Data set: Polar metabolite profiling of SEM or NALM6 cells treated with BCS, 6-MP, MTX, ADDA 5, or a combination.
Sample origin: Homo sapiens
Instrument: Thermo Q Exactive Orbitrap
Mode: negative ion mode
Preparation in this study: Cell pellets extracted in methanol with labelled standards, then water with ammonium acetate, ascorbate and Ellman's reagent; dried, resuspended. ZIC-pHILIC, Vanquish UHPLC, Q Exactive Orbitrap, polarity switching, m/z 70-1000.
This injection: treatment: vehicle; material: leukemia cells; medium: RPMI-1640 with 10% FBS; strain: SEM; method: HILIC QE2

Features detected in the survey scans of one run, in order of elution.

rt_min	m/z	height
8.00	350.054	2.9e5
8.00	523.076	2.7e5
8.00	403.033	2.6e5
8.00	234.062	2.6e5
8.00	304.048	2.5e5
8.00	321.047	2.4e5
8.00	421.044	2.4e5
8.00	279.053	2.4e5
8.00	347.044	2.3e5
8.00	245.031	2.3e5
8.00	364.070	2.2e5
8.00	431.077	2.2e5
8.00	249.043	2.2e5
8.00	404.064	2.1e5
8.00	287.052	2.0e5
8.00	319.068	1.9e5
8.00	419.066	1.9e5
8.00	291.073	1.9e5
8.00	394.756	1.9e5
8.00	437.074	1.8e5
8.00	493.065	1.7e5
8.00	423.059	1.7e5
8.00	376.032	1.7e5
8.00	376.051	1.6e5
8.00	337.013	1.6e5
8.00	401.058	1.5e5
8.00	350.073	1.5e5
8.00	293.176	1.4e5
8.00	263.041	1.4e5
8.00	389.074	1.4e5
8.00	86.025	8.0e5
8.00	114.021	2.3e5
8.05	205.987	2.2e6
8.05	261.981	2.0e6
8.05	213.992	2.0e6
8.05	200.018	1.9e6
8.05	233.982	1.7e6
8.05	242.982	1.7e6
8.05	199.011	1.6e6
8.05	245.982	1.6e6
8.05	133.016	1.6e6
8.05	245.972	1.5e6
8.05	227.005	1.4e6
8.05	101.025	1.3e6
8.05	362.993	1.2e6
8.05	258.978	1.1e6
8.05	217.987	1.0e6
8.05	99.009	9.3e5
8.05	123.016	8.9e5
8.05	216.979	8.7e5
8.05	269.039	8.4e5
8.05	132.058	8.1e5
8.05	124.995	8.0e5
8.05	168.985	8.0e5
8.05	426.937	7.7e5
8.05	230.982	7.4e5
8.05	244.974	7.4e5
8.05	128.037	7.4e5
8.05	245.015	7.3e5
8.05	209.031	7.3e5
8.05	203.995	6.7e5
8.05	151.982	6.5e5
8.05	228.979	6.4e5
8.05	366.986	6.1e5
8.05	131.038	5.9e5
8.05	162.003	5.9e5
8.05	171.016	5.8e5
8.05	117.021	5.6e5
8.05	177.998	5.6e5
8.05	241.021	5.4e5
8.05	164.990	5.1e5
8.05	330.047	4.8e5
8.05	134.037	4.7e5
8.05	171.069	4.6e5
8.05	355.052	4.5e5
8.05	410.960	4.4e5
8.05	165.998	4.4e5
8.05	226.009	4.3e5
8.05	143.000	4.2e5
8.05	215.995	4.2e5
8.05	278.984	4.2e5
8.05	154.982	4.1e5
8.05	201.002	4.0e5
8.05	277.975	3.9e5
8.05	213.982	3.8e5
8.05	136.053	3.8e5
8.05	380.986	3.6e5
8.05	150.003	3.6e5
8.05	121.053	3.6e5
8.05	207.024	3.5e5
8.05	102.020	3.5e5
8.05	171.989	3.5e5
8.05	121.042	3.5e5
8.05	107.992	3.5e5
8.05	321.985	3.4e5
8.05	280.057	3.2e5
8.05	398.955	3.2e5
8.05	153.032	3.2e5
8.05	162.069	3.1e5
8.05	416.948	3.1e5
